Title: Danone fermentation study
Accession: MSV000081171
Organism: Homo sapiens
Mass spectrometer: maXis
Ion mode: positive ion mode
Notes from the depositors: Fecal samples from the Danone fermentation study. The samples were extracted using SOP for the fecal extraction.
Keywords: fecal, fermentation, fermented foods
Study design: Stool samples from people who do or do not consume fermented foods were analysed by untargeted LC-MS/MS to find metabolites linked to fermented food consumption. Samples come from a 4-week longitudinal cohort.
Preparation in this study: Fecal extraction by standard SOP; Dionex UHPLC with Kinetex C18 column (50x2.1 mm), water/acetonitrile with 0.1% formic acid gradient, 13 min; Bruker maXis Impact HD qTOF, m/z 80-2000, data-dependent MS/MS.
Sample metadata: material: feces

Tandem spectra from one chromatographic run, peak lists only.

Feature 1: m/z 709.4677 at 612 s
<pre>
- [687.1400, 100]
- [686.8044, 86]
- [687.4725, 56]
- [687.8091, 36]
- [686.1221, 20]
- [365.1352, 15]
- [686.4603, 15]
- [707.4883, 10]
- [688.1481, 9]
- [366.1429, 8]
- [688.4714, 6]
- [226.9518, 5]
- [705.7565, 5]
- [706.5431, 5]
- [230.9875, 4]
- [667.4725, 4]
- [705.4360, 4]
- [705.4779, 4]
- [404.9083, 4]
- [705.8082, 4]
- [707.4454, 4]
- [706.4637, 4]
- [706.8399, 3]
- [707.5356, 3]
- [638.9881, 3]
- [687.2498, 3]
- [688.8301, 3]
- [707.1836, 3]
- [300.9681, 3]
- [629.5543, 3]
- [683.5317, 3]
- [685.0712, 3]
- [707.1426, 3]
- [227.9570, 2]
</pre>

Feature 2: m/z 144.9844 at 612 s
<pre>
- [121.9661, 100]
- [144.9830, 30]
- [131.9622, 11]
- [123.9640, 2]
</pre>

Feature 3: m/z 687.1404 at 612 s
<pre>
- [687.1392, 100]
- [685.4401, 6]
- [685.1461, 2]
- [667.4584, 1]
- [684.8063, 1]
- [684.4574, 1]
- [445.2764, 1]
- [679.4517, 1]
- [273.1841, 1]
- [226.9529, 1]
- [667.7928, 1]
- [496.3291, 1]
- [81.0320, 1]
- [186.1250, 1]
- [305.8697, 1]
- [554.3718, 1]
</pre>

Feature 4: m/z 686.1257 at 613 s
<pre>
- [686.1279, 100]
- [563.3785, 9]
- [325.2185, 7]
- [331.2102, 6]
- [226.9552, 5]
- [409.2711, 5]
- [429.2857, 5]
- [505.3389, 5]
- [158.9619, 5]
- [389.2543, 4]
- [447.3013, 4]
- [679.4202, 4]
- [175.1335, 4]
- [200.1225, 4]
- [371.2421, 4]
- [684.4746, 4]
- [305.8690, 3]
- [680.4703, 3]
</pre>

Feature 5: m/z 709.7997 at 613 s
<pre>
- [687.1397, 100]
- [686.8032, 89]
- [687.4739, 66]
- [365.1352, 21]
- [686.4630, 21]
- [687.8123, 17]
- [686.1210, 14]
- [688.1449, 8]
- [226.9541, 8]
- [707.4814, 6]
- [706.1459, 6]
- [366.1424, 6]
- [686.2575, 5]
- [158.9651, 5]
- [243.9386, 4]
- [706.4888, 4]
- [686.9003, 4]
- [687.7102, 3]
- [685.0151, 3]
- [707.6152, 3]
- [706.8276, 3]
- [265.9146, 2]
- [688.4899, 2]
- [227.9543, 2]
- [331.2050, 2]
- [662.4850, 2]
- [307.2664, 2]
- [404.9070, 2]
- [686.5930, 2]
- [686.6864, 2]
</pre>

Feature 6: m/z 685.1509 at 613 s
<pre>
- [226.9546, 100]
- [621.4150, 94]
- [305.8736, 89]
- [685.1523, 79]
- [215.1437, 76]
- [563.3732, 71]
- [387.2336, 58]
- [679.4745, 57]
- [666.7791, 56]
- [186.1232, 54]
- [458.3011, 50]
- [371.2438, 48]
- [603.4126, 46]
- [678.4703, 46]
- [496.3304, 44]
</pre>

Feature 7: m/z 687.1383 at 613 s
<pre>
- [687.1387, 100]
- [685.4366, 10]
- [247.8261, 1]
- [685.1418, 1]
- [447.2961, 1]
- [679.4580, 1]
- [267.1803, 1]
- [117.0902, 1]
- [325.2201, 1]
- [667.4553, 1]
- [244.1650, 1]
- [684.8148, 1]
- [226.9497, 1]
- [438.7940, 1]
- [671.1314, 1]
- [351.2293, 1]
- [99.0814, 1]
- [685.3468, 1]
</pre>

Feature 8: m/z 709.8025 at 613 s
<pre>
- [687.1385, 100]
- [686.8021, 81]
- [687.4741, 70]
- [687.8099, 31]
- [686.4637, 21]
- [686.1224, 16]
- [688.1365, 11]
- [365.1353, 10]
- [366.1433, 7]
- [706.4735, 6]
- [706.1435, 5]
- [707.4456, 5]
- [707.4880, 4]
- [687.7272, 4]
- [706.8085, 4]
- [687.4018, 4]
- [667.4830, 3]
- [688.4821, 3]
- [226.9507, 3]
- [379.9093, 2]
- [686.7322, 2]
- [657.1957, 2]
</pre>

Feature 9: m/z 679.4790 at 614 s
<pre>
- [365.1363, 100]
- [676.7890, 59]
- [677.4591, 59]
- [337.1049, 59]
- [677.4084, 51]
- [677.1229, 42]
- [677.7927, 26]
- [366.1396, 25]
- [409.2688, 24]
- [99.0823, 23]
- [267.1752, 22]
- [438.2916, 20]
- [447.2952, 17]
- [525.3519, 16]
- [467.3041, 13]
- [305.8730, 13]
- [676.4361, 12]
- [331.2090, 12]
- [287.1920, 12]
- [676.9511, 11]
- [157.1086, 11]
- [677.0657, 10]
- [158.9635, 10]
- [496.8448, 10]
- [313.2020, 9]
- [554.8704, 9]
- [247.8331, 9]
- [439.2951, 9]
- [487.3261, 9]
- [663.4537, 9]
- [389.2515, 8]
- [306.2112, 8]
- [248.1678, 8]
- [676.1094, 8]
- [338.1056, 8]
- [563.3680, 8]
</pre>

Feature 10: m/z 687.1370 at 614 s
<pre>
- [687.1383, 100]
- [685.4356, 39]
- [679.4614, 1]
- [226.9504, 1]
</pre>

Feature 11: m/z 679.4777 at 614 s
<pre>
- [365.1345, 100]
- [677.4116, 61]
- [676.7961, 37]
- [337.1053, 33]
- [247.8286, 30]
- [663.4623, 30]
- [226.9520, 29]
- [677.1243, 29]
- [607.3918, 26]
- [677.7892, 26]
- [438.2888, 26]
- [90.9771, 20]
- [621.4117, 20]
- [551.3257, 19]
- [117.0914, 19]
- [664.4640, 19]
- [351.2250, 19]
- [389.2520, 18]
- [366.1408, 18]
- [525.8527, 17]
- [583.3990, 16]
- [81.0295, 16]
- [447.2965, 15]
- [305.8717, 14]
- [200.9559, 13]
- [438.7914, 13]
- [496.3324, 13]
- [158.9660, 12]
- [331.2071, 12]
- [267.1783, 12]
- [554.3824, 12]
- [408.2740, 12]
- [327.0795, 12]
- [258.1654, 11]
- [525.3528, 11]
- [505.3278, 11]
</pre>

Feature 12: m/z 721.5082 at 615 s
<pre>
- [685.4352, 100]
- [721.5013, 15]
- [686.4390, 11]
- [226.9530, 9]
- [439.2024, 4]
- [447.9051, 4]
- [663.4575, 4]
- [664.4613, 3]
- [243.9311, 2]
- [719.5096, 2]
- [695.4666, 2]
- [337.0962, 2]
- [362.9321, 2]
- [216.9208, 2]
- [551.3160, 2]
- [703.4480, 2]
- [683.4860, 2]
</pre>
